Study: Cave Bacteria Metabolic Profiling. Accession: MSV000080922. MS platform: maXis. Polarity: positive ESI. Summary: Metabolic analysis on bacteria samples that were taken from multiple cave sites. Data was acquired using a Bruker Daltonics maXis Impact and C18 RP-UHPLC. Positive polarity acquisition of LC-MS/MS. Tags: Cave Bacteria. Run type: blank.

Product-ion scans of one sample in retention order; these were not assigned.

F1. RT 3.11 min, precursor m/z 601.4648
95.0929 5%;
121.1021 5%;
133.1086 5%;
140.0702 5%;
147.0190 5%;
171.1192 6%;
213.0555 5%;
301.9597 5%;
315.1926 5%;
342.3372 6%;
346.2430 7%;
432.7268 6%;
462.1426 5%;
555.2327 6%;
598.5621 7%;
599.4360 8%;
599.7731 5%;
601.4653 100%

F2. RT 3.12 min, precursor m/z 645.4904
145.1020 4%;
215.9872 4%;
221.1297 4%;
227.1199 4%;
269.0776 4%;
284.2554 4%;
324.2237 4%;
327.2314 4%;
329.1890 5%;
331.1864 4%;
343.1320 4%;
351.2464 5%;
353.9604 4%;
387.2477 4%;
428.2315 4%;
599.2329 4%;
643.3972 4%;
645.4900 100%

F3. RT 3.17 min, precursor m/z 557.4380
144.0003 3%;
181.9516 3%;
195.0826 3%;
220.1790 2%;
256.1360 2%;
267.9995 2%;
273.1361 2%;
281.9444 2%;
283.1707 3%;
297.1845 2%;
308.9949 2%;
349.1602 2%;
365.1053 3%;
393.1571 2%;
421.1246 2%;
515.3892 2%;
555.0455 2%;
557.4383 100%

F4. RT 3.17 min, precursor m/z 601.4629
132.9869 4%;
165.1628 4%;
177.1123 6%;
191.7680 4%;
199.1206 4%;
219.1332 4%;
261.1452 4%;
269.8151 4%;
271.2406 4%;
273.1197 5%;
306.2025 4%;
315.1884 6%;
351.0533 4%;
367.1935 4%;
381.3870 4%;
554.2778 4%;
599.5494 5%;
601.4636 100%

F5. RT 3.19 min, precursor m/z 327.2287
95.0832 12%;
97.0686 9%;
103.0751 13%;
107.0855 10%;
109.0999 8%;
111.1232 9%;
140.1174 8%;
147.0770 10%;
149.1308 8%;
167.1409 9%;
177.1044 8%;
178.1748 8%;
194.8882 9%;
249.2165 8%;
251.9098 9%;
263.2084 11%;
285.2795 19%;
327.2294 100%

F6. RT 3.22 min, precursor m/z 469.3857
124.0866 3%;
137.9447 3%;
155.0160 4%;
183.9843 3%;
185.0455 3%;
185.1266 3%;
187.1388 3%;
188.0100 3%;
189.0061 3%;
211.1103 3%;
257.1136 3%;
261.9940 3%;
377.1985 3%;
425.1563 3%;
427.1629 3%;
463.3658 3%;
467.3308 3%;
469.3853 100%

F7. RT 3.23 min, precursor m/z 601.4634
124.0179 7%;
184.8886 5%;
236.8837 6%;
247.8533 5%;
273.7771 5%;
285.8127 5%;
288.9330 5%;
321.2350 9%;
322.9331 5%;
326.2529 5%;
327.2311 7%;
404.1506 6%;
463.3658 7%;
521.9852 7%;
574.3312 5%;
599.4571 7%;
599.4911 6%;
601.4637 100%

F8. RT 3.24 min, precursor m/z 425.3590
113.0593 8%;
125.0605 7%;
135.9303 6%;
158.0500 9%;
167.0535 7%;
169.0047 6%;
184.9495 7%;
184.9890 7%;
185.0116 11%;
189.0498 8%;
203.9743 6%;
217.0432 7%;
221.0766 7%;
230.2492 6%;
324.3237 11%;
327.2913 6%;
385.2321 6%;
425.3612 100%

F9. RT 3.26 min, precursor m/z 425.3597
116.9839 8%;
131.9994 5%;
135.1135 5%;
141.0177 5%;
143.0074 5%;
149.0216 6%;
154.0375 5%;
170.9999 6%;
171.0630 5%;
174.9930 6%;
177.0038 5%;
181.0546 5%;
185.0121 6%;
189.0084 5%;
199.0282 5%;
201.0073 6%;
271.1131 5%;
425.3602 100%

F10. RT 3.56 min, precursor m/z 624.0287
393.9713 6%;
413.9749 4%;
455.9891 4%;
475.9923 3%;
477.9857 8%;
540.0059 19%;
558.0176 5%;
622.0287 100%;
624.0320 4%

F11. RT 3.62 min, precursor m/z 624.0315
415.9717 4%;
477.9875 8%;
540.0063 12%;
541.0068 3%;
558.0170 6%;
622.0279 100%;
624.0350 4%

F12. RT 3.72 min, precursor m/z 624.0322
393.9694 4%;
455.9892 3%;
475.9940 4%;
477.9886 4%;
540.0059 14%;
558.0188 5%;
622.0288 100%;
624.0267 3%
